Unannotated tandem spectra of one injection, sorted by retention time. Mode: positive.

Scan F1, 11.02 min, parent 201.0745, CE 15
msms <- data.frame(mzs = c(117.0549, 121.0869, 135.0677, 145.0760, 159.0912, 160.1128, 161.1067, 162.0945, 162.1114, 163.1719, 187.0863),
  intensities = c(865, 487, 1000, 784, 757, 541, 973, 406, 595, 622, 595))

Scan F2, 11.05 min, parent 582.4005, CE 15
msms <- data.frame(mzs = c(106.1451, 158.9644, 168.0942, 174.9374, 183.8627, 184.8925, 206.8077, 206.8804, 243.1434, 256.1838, 261.1266, 298.2997, 323.1945, 325.6569, 341.3681, 357.8352, 397.9931, 438.7968, 442.9408, 452.3276, 458.8443, 462.4045, 468.1751, 494.2474, 513.1798, 518.1307, 522.9975, 530.0938, 536.0573, 553.8005, 558.0247, 566.8811, 571.1458, 574.8875, 575.0540, 582.4011),
  intensities = c(85, 103, 55, 65, 51, 72, 54, 51, 72, 52, 59, 54, 68, 62, 60, 65, 90, 60, 75, 57, 59, 51, 95, 70, 90, 103, 62, 86, 49, 51, 49, 62, 65, 52, 51, 1000))

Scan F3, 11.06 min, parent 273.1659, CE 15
msms <- data.frame(mzs = c(105.0688, 119.0739, 120.0838, 146.0996, 153.0772, 175.1190, 180.0796, 188.1460, 203.1528, 217.0449, 232.1843, 247.7825, 259.1186, 273.1667),
  intensities = c(173, 140, 289, 231, 314, 124, 273, 339, 165, 223, 157, 281, 231, 1000))

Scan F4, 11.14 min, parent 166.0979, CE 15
msms <- data.frame(mzs = c(124.0862, 134.0840, 150.0240, 152.0637, 154.0647),
  intensities = c(501, 711, 358, 1000, 395))

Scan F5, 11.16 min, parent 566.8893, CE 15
msms <- data.frame(mzs = c(158.9659, 162.0100, 184.9786, 240.9232, 243.1538, 345.1317, 357.1519, 418.8567, 501.0456),
  intensities = c(921, 763, 421, 579, 395, 368, 1000, 395, 921))

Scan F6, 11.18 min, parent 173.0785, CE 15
msms <- data.frame(mzs = c(103.9822, 113.1117, 118.0650, 118.9237, 120.8908, 121.0869, 123.9376, 130.0619, 132.0595, 132.0795, 135.0900, 135.9693, 136.0334, 137.1643, 140.1356, 142.1797, 143.0750, 145.0831, 146.1002, 151.8751, 156.0578, 158.0723, 159.0943, 160.0994, 164.9251),
  intensities = c(372, 372, 837, 529, 368, 674, 433, 349, 390, 767, 442, 395, 651, 744, 349, 483, 1000, 907, 628, 674, 674, 349, 442, 349, 372))

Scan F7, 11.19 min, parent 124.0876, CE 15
msms <- data.frame(mzs = c(124.0886),
  intensities = c(1000))

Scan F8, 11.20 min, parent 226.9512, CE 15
msms <- data.frame(mzs = c(106.0640, 132.0665, 134.0975, 143.0886, 158.9855, 170.0951, 187.1071, 189.1406, 210.0867, 224.9361),
  intensities = c(500, 370, 326, 804, 1000, 457, 364, 978, 435, 348))

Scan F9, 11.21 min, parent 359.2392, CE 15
msms <- data.frame(mzs = c(158.9633, 200.8609, 210.8094, 216.1044, 250.1021, 268.2930, 268.3034, 290.1906, 322.7441, 323.1553, 359.2403),
  intensities = c(56, 65, 73, 73, 106, 76, 76, 103, 53, 90, 1000))

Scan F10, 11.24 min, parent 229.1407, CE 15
msms <- data.frame(mzs = c(108.8866, 114.9497, 117.9673, 118.9750, 119.0699, 128.9665, 130.8742, 139.0973, 146.0627, 147.0947, 149.8069, 151.0413, 157.9519, 169.0520, 180.0603, 186.1261, 187.1261, 188.1173, 190.0552, 194.1681, 199.2041, 200.2017, 200.9291, 202.1598, 202.9992, 207.0908),
  intensities = c(750, 269, 711, 308, 289, 500, 575, 365, 442, 635, 269, 378, 500, 308, 1000, 365, 635, 500, 692, 558, 981, 346, 673, 289, 346, 365))

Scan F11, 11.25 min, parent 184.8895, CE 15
msms <- data.frame(mzs = c(127.9583, 141.9592, 149.9870, 167.0739, 168.8645, 171.1016, 183.0888),
  intensities = c(312, 426, 1000, 426, 229, 574, 688))

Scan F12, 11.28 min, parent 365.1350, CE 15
msms <- data.frame(mzs = c(100.9389, 158.0335, 233.0404, 284.2331, 292.6778, 318.1132, 365.1393),
  intensities = c(1000, 808, 961, 615, 808, 615, 577))

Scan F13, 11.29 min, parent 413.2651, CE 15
msms <- data.frame(mzs = c(114.0944, 115.9729, 125.9839, 165.0143, 177.0875, 181.1317, 191.0282, 213.0117, 297.2814, 339.2455, 371.1141),
  intensities = c(217, 163, 1000, 424, 283, 163, 467, 348, 239, 152, 152))

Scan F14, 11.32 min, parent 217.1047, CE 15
msms <- data.frame(mzs = c(109.0121, 118.0649, 123.0939, 130.9724, 133.1401, 139.0053, 140.0388, 144.8201, 144.9345, 148.0395, 151.9211, 158.0970, 159.0819, 169.1520, 175.9816, 178.1337, 181.1070, 183.9828, 185.9145, 187.9962, 200.8710, 202.0259, 202.0942, 205.8148, 205.9051, 207.7681, 207.9830, 209.2381),
  intensities = c(479, 419, 674, 465, 349, 504, 465, 326, 768, 558, 390, 395, 395, 395, 465, 372, 604, 372, 442, 651, 465, 419, 419, 1000, 721, 488, 372, 349))

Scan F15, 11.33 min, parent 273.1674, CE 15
msms <- data.frame(mzs = c(106.0653, 109.0784, 131.9162, 134.0638, 148.0847, 151.1113, 160.1154, 165.0733, 201.0437, 214.1133, 223.1680, 240.1313, 249.1130, 273.1645),
  intensities = c(174, 181, 182, 229, 134, 213, 245, 118, 316, 166, 284, 197, 174, 1000))

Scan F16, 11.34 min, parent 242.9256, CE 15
msms <- data.frame(mzs = c(105.8927, 122.0822, 124.0862, 147.0763, 148.0883, 158.9313, 162.0896, 163.0968, 181.1022, 198.1276, 199.1208, 203.1274, 227.1246, 234.9980, 238.7737),
  intensities = c(350, 175, 337, 375, 188, 1000, 238, 462, 248, 175, 200, 213, 175, 200, 413))

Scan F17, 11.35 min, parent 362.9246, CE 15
msms <- data.frame(mzs = c(167.1084, 281.1996, 305.1566, 317.2075, 321.1800, 332.6837, 347.0914),
  intensities = c(467, 500, 633, 700, 500, 1000, 633))

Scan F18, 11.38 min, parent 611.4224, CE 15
msms <- data.frame(mzs = c(126.0798, 136.1300, 138.1048, 171.1280, 188.2377, 209.9049, 226.0340, 244.9771, 292.2438, 294.1508, 296.0242, 302.2981, 321.1825, 355.0706, 418.7792, 419.0092, 423.8819, 426.5135, 438.2755, 438.7994, 460.7802, 467.8821, 474.9718, 482.9355, 484.3439, 496.3520, 503.8200, 510.5397, 511.4295, 517.8522, 545.8380, 572.3268, 578.1365, 585.0496, 611.4181, 611.4298),
  intensities = c(78, 111, 71, 69, 135, 78, 69, 128, 92, 85, 97, 81, 190, 119, 69, 114, 69, 85, 76, 76, 73, 83, 78, 76, 88, 71, 109, 92, 69, 69, 73, 171, 109, 71, 1000, 489))

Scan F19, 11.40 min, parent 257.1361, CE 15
msms <- data.frame(mzs = c(160.0907, 160.1084, 184.0859, 188.1431, 189.0995, 197.1061, 243.1469, 244.1328, 257.1346),
  intensities = c(366, 274, 1000, 290, 403, 355, 290, 337, 306))

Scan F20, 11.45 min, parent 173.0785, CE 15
msms <- data.frame(mzs = c(100.0813, 106.9049, 112.8889, 112.9237, 115.0574, 117.0555, 122.8817, 128.1704, 131.0694, 139.0363, 141.9076, 144.0757, 145.0898, 146.0987, 147.9737, 155.9126, 156.0791, 157.0907, 158.0923, 160.0770, 170.1465),
  intensities = c(326, 522, 362, 562, 326, 717, 365, 413, 609, 804, 348, 500, 478, 1000, 478, 413, 522, 565, 343, 522, 565))

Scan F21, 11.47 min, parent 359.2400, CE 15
msms <- data.frame(mzs = c(244.8719, 259.1118, 288.8684, 302.3181, 303.2441, 321.1489, 326.8311, 350.9250, 354.2282, 359.2396),
  intensities = c(33, 42, 31, 48, 40, 35, 35, 46, 31, 1000))

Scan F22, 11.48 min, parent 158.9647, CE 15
msms <- data.frame(mzs = c(115.0531, 132.0771, 141.0510, 143.0741, 144.0660),
  intensities = c(404, 365, 346, 385, 1000))

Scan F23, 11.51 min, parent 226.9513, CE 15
msms <- data.frame(mzs = c(111.0941, 116.8522, 118.9373, 120.9747, 122.0472, 124.0835, 125.0389, 130.0639, 133.8567, 137.1078, 139.8548, 144.8189, 149.0363, 150.1511, 153.0843, 157.8532, 158.8199, 160.9187, 161.8418, 170.1232, 173.8159, 174.1355, 177.0789, 179.8511, 181.9328, 185.1066, 194.9716, 199.8371, 204.1767, 206.1112, 206.1568, 208.1412, 208.1665, 211.2451, 215.8732, 221.0509),
  intensities = c(561, 837, 477, 455, 386, 432, 409, 386, 341, 545, 341, 523, 472, 477, 591, 568, 977, 568, 318, 455, 455, 432, 341, 432, 1000, 659, 318, 477, 386, 659, 318, 341, 341, 705, 432, 500))

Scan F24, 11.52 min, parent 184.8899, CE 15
msms <- data.frame(mzs = c(103.0426, 120.0735, 141.0329, 141.9836, 143.0756, 148.1118, 171.1059, 174.9702, 177.2233, 178.8798, 180.0534),
  intensities = c(659, 390, 439, 512, 927, 366, 512, 976, 1000, 854, 463))

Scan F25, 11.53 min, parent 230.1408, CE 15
msms <- data.frame(mzs = c(109.0773, 110.0704, 130.0670, 132.0836, 141.0692, 145.0769, 171.1090, 172.0850, 174.1262, 183.0691, 190.1335, 212.1066, 230.1419),
  intensities = c(243, 257, 203, 608, 240, 284, 392, 1000, 257, 203, 365, 527, 878))

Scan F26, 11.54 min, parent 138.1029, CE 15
msms <- data.frame(mzs = c(137.1063, 138.0919, 138.1036),
  intensities = c(667, 1000, 593))

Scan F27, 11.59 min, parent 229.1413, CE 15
msms <- data.frame(mzs = c(132.0797, 135.0932, 136.0780, 163.0842, 163.1209, 172.0878, 175.1085, 175.1317, 185.1001, 186.0408, 188.1042, 229.1445),
  intensities = c(337, 235, 562, 438, 288, 213, 288, 587, 213, 200, 200, 1000))

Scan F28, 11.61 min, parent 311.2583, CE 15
msms <- data.frame(mzs = c(104.0520, 170.0901, 183.0940, 184.8932, 185.0918, 185.8871, 254.0755, 256.1417, 268.2631),
  intensities = c(653, 776, 755, 735, 531, 408, 326, 490, 1000))

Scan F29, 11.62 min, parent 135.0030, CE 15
msms <- data.frame(mzs = c(120.0801),
  intensities = c(1000))

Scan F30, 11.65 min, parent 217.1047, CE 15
msms <- data.frame(mzs = c(105.0319, 107.1336, 111.9967, 117.0703, 124.1475, 126.1456, 128.0667, 137.0921, 137.1351, 147.0936, 152.9501, 159.1023, 159.9520, 161.0734, 163.0874, 176.9179, 182.8803, 182.9201, 194.1650, 201.1373, 205.8525, 211.7754, 217.1039),
  intensities = c(396, 362, 276, 604, 983, 293, 287, 483, 414, 811, 293, 379, 328, 259, 741, 500, 759, 879, 500, 328, 604, 343, 1000))

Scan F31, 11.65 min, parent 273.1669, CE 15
msms <- data.frame(mzs = c(105.1080, 118.0744, 120.0816, 129.0702, 132.0658, 133.0081, 138.1151, 169.0166, 170.9458, 173.0741, 183.8539, 192.1105, 200.8518, 207.2359, 245.1447, 265.1061),
  intensities = c(563, 747, 813, 996, 438, 656, 594, 1000, 844, 500, 1000, 750, 907, 719, 782, 594))

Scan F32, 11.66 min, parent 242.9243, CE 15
msms <- data.frame(mzs = c(106.0647, 115.0564, 124.0881, 131.8345, 144.0807, 148.0892, 166.9686, 172.1113, 173.0755, 173.0846, 190.1585, 197.0876, 201.1401, 238.1562),
  intensities = c(203, 319, 1000, 217, 243, 232, 217, 551, 217, 275, 203, 217, 319, 217))

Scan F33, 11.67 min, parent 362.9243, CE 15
msms <- data.frame(mzs = c(116.0094, 220.9824, 221.2666, 224.0308, 319.2412, 339.2294),
  intensities = c(885, 1000, 731, 923, 577, 539))

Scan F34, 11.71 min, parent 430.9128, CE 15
msms <- data.frame(mzs = c(116.0467, 158.0317, 161.0184, 166.1897, 226.9496, 239.0103, 277.8182, 315.0042, 316.3948, 329.8777, 334.9320, 348.8225, 385.9550, 393.1771, 418.4769, 428.6916),
  intensities = c(977, 377, 568, 523, 341, 455, 386, 523, 432, 523, 1000, 659, 955, 795, 477, 432))

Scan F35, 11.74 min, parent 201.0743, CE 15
msms <- data.frame(mzs = c(104.0511, 134.0965, 144.0556, 158.0970, 160.0896, 161.0641, 161.1001, 162.9394, 163.0213, 163.1064, 185.0927, 187.9840),
  intensities = c(417, 546, 389, 1000, 722, 389, 500, 417, 694, 389, 472, 778))

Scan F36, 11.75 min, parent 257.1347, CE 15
msms <- data.frame(mzs = c(117.0434, 120.9859, 146.0951, 160.1089, 241.0858, 242.0874, 257.1333),
  intensities = c(500, 389, 444, 806, 806, 528, 1000))

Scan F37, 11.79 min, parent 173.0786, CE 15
msms <- data.frame(mzs = c(100.1355, 120.0752, 120.0806, 125.9432, 135.1016, 136.1086, 143.8409, 144.0620, 158.0933, 160.1144, 168.7922),
  intensities = c(486, 912, 669, 638, 456, 791, 578, 486, 1000, 456, 638))

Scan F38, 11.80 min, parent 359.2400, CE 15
msms <- data.frame(mzs = c(148.1073, 164.9613, 181.0169, 249.1404, 295.6909, 299.1783, 345.8974, 359.2405),
  intensities = c(24, 24, 39, 29, 28, 24, 83, 1000))

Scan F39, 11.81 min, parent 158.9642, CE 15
msms <- data.frame(mzs = c(117.0734, 118.0620, 118.0743, 119.0690, 142.0645, 143.0749, 146.0839, 147.0789),
  intensities = c(875, 792, 917, 1000, 625, 693, 833, 822))

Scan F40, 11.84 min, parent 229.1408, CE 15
msms <- data.frame(mzs = c(101.0969, 108.0149, 124.0708, 124.0862, 124.8738, 135.1426, 138.9587, 139.0741, 148.0036, 148.0871, 153.1071, 156.8934, 156.9919, 158.1001, 164.9462, 174.0644, 174.0832, 184.0190, 187.1041, 187.1221, 190.1176, 190.1575, 192.8981, 194.1978, 195.1458, 197.9398, 199.1231, 206.8107, 207.0093, 212.9043, 213.1612, 214.1070, 218.8890, 219.9720, 223.0565, 226.2046),
  intensities = c(347, 414, 417, 347, 569, 250, 375, 375, 389, 564, 250, 403, 389, 1000, 653, 250, 472, 278, 375, 388, 319, 625, 583, 306, 375, 389, 306, 264, 292, 556, 306, 264, 375, 542, 319, 667))

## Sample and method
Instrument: Waters SYNAPT G2-S
